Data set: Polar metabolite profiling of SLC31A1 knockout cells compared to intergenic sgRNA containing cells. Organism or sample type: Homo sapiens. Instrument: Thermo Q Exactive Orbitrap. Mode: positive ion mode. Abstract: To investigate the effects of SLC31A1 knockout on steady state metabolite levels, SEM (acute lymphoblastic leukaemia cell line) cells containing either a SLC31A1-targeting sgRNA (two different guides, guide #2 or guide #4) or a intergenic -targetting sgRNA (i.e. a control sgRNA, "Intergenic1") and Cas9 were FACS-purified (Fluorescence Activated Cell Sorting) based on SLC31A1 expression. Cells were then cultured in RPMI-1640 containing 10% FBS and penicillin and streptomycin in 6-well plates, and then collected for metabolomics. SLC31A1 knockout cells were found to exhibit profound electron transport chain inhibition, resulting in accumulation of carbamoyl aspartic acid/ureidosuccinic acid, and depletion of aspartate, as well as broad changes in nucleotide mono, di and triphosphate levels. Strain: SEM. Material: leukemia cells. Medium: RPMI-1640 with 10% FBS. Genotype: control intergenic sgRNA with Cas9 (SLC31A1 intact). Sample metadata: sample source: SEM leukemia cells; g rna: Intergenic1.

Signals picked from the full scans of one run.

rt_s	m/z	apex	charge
580	185.056	9.7e5	-
580	115.039	8.5e5	-
580	127.039	7.1e5	-
580	258.061	7.1e5	-
580	164.034	6.6e5	-
580	177.066	6.5e5	-
580	318.118	6.5e5	-
580	306.082	5.3e5	-
580	97.028	5.2e5	-
580	347.108	2.7e5	-
580	196.081	2.4e5	-
580	329.049	2.3e5	-
580	484.165	2.3e5	-
580	305.106	2.3e5	-
580	324.092	2.2e5	-
581	366.102	8.2e5	-
581	273.108	7.8e5	-
581	196.060	6.7e5	-
581	146.081	5.7e5	-
581	279.119	5.7e5	-
581	275.087	5.6e5	-
581	246.108	5.6e5	-
581	221.077	5.4e5	-
581	222.037	5.0e5	-
581	358.076	4.1e5	-
581	85.028	3.9e5	-
581	195.076	2.9e5	-
581	108.044	2.8e5	-
581	405.100	2.6e5	-
582	265.111	1.8e6	-
582	330.129	1.0e6	-
582	191.102	9.1e5	-
582	274.055	7.0e5	-
582	391.174	6.5e5	-
582	212.085	4.4e5	-
582	163.073	3.4e5	-
582	144.048	3.3e5	-
582	404.118	2.7e5	-
582	373.123	2.6e5	-
582	110.071	2.6e5	-
582	250.051	2.2e5	-
583	150.076	1.3e6	-
583	298.097	7.3e5	-
583	110.057	6.7e5	-
583	122.071	5.7e5	-
583	267.119	3.9e5	-
583	213.094	3.4e5	-
583	129.139	3.1e5	-
584	146.165	9.9e5	-
584	328.066	8.3e5	-
584	247.140	4.9e5	-
586	88.039	1.0e6	-
586	177.087	3.7e5	-
586	79.043	2.2e5	-
587	340.027	1.8e6	-
587	184.047	1.4e6	-
587	184.102	1.4e6	-
588	184.087	2.4e6	-
588	148.054	1.2e6	-
588	202.978	5.3e5	-
589	264.047	2.0e6	-
589	166.026	1.2e6	-
589	131.034	9.5e5	-
589	71.073	8.4e5	-
589	389.120	7.6e5	-
589	149.057	7.0e5	-
589	140.011	6.9e5	-
589	130.055	6.5e5	-
589	131.047	4.3e5	-
589	184.966	3.6e5	-
590	263.049	2.0e6	-
590	80.973	6.8e5	-
590	89.055	2.8e5	-
591	86.096	2.2e6	-
591	339.107	1.3e6	-
591	396.163	7.3e5	-
591	90.091	3.9e5	-
592	136.064	1.5e6	-
592	148.067	1.4e6	-
592	156.042	1.2e6	-
592	148.056	1.1e6	-
592	166.063	9.5e5	-
592	137.064	8.3e5	-
592	148.109	6.2e5	-
594	71.073	8.4e5	-
594	277.055	7.2e5	-
594	164.055	6.2e5	-
594	275.039	6.1e5	-
595	184.096	8.7e5	-
595	184.109	6.8e5	-
595	184.102	6.6e5	-
595	184.040	5.0e5	-
595	215.103	4.3e5	-
595	74.060	2.6e5	-
596	114.055	5.6e5	-
596	219.098	4.6e5	-
596	241.082	2.9e5	-
596	113.071	2.3e5	-
597	176.103	1.7e6	-
597	114.091	1.6e6	-
597	264.107	7.3e5	-
597	158.154	4.1e5	-
597	327.070	2.5e5	-
598	294.118	4.3e5	-
598	231.050	4.0e5	-
598	710.115	3.4e5	-
598	345.081	3.1e5	-
598	691.136	2.4e5	-
598	95.060	2.3e5	-
599	688.133	1.4e6	1
599	203.055	1.0e6	-
599	284.032	4.9e5	-
599	176.092	4.3e5	-
599	184.026	4.1e5	-
599	216.087	3.9e5	-
599	335.081	2.8e5	-
599	127.039	2.6e5	-
600	222.029	1.6e6	-
600	282.118	1.4e6	-
600	118.050	1.4e6	-
600	203.066	8.2e5	-
600	301.103	5.4e5	-
600	223.101	3.4e5	-
600	528.054	2.7e5	-
600	445.977	2.5e5	-
600	180.029	2.2e5	-
602	184.006	2.1e6	-
602	144.066	1.6e6	-
602	185.044	1.6e6	-
602	88.039	1.0e6	-
602	279.119	7.6e5	-
602	273.072	4.4e5	-
602	116.034	3.9e5	-
602	276.107	3.7e5	-
602	286.103	3.2e5	-
602	392.287	3.1e5	-
602	376.026	2.9e5	-
602	285.108	2.7e5	-
602	126.022	2.6e5	-
603	139.055	1.6e6	-
603	256.081	8.1e5	-
603	306.075	5.2e5	-
603	92.046	3.3e5	-
603	303.118	3.1e5	-
603	289.053	2.7e5	-
603	213.123	2.3e5	-
604	527.051	1.0e6	-
604	192.050	6.2e5	-
604	370.134	4.4e5	-
604	224.055	3.5e5	-
604	183.113	3.5e5	-
604	196.060	3.0e5	-
604	284.097	2.9e5	-
604	146.045	2.5e5	-
605	215.016	1.3e6	-
605	173.021	1.0e6	-
605	239.066	3.6e5	-
605	261.108	3.0e5	-
605	178.123	2.9e5	-
605	405.100	2.8e5	-
605	391.134	2.6e5	-
605	264.071	2.6e5	-
605	273.000	2.3e5	-
606	104.071	2.4e6	-
606	214.035	1.4e6	-
606	210.061	5.2e5	-
606	399.085	3.8e5	-
606	346.113	3.3e5	-
606	331.113	2.7e5	-
606	468.134	2.4e5	-
606	73.065	2.2e5	-
607	275.087	2.0e6	-
607	184.140	1.4e6	-
607	172.116	5.4e5	-
607	366.083	5.1e5	-
607	257.077	4.6e5	-
607	135.102	3.0e5	-
607	298.092	2.7e5	-
607	146.081	2.5e5	-
609	310.113	1.1e6	1
609	277.103	6.2e5	-
609	284.076	6.0e5	-
609	404.118	5.0e5	-
609	166.081	4.7e5	-
609	324.128	2.4e5	-
609	134.081	2.4e5	-
609	391.085	2.2e5	-
610	321.053	8.9e5	-
610	277.150	8.2e5	-
610	489.114	7.7e5	1
610	301.053	4.4e5	-
610	74.023	4.1e5	-
610	212.084	4.1e5	-
610	348.070	2.5e5	-
610	203.102	2.4e5	-
610	450.018	2.2e5	-
611	234.077	1.7e6	1
611	166.063	1.4e6	-
611	254.066	5.8e5	-
611	269.077	5.5e5	-
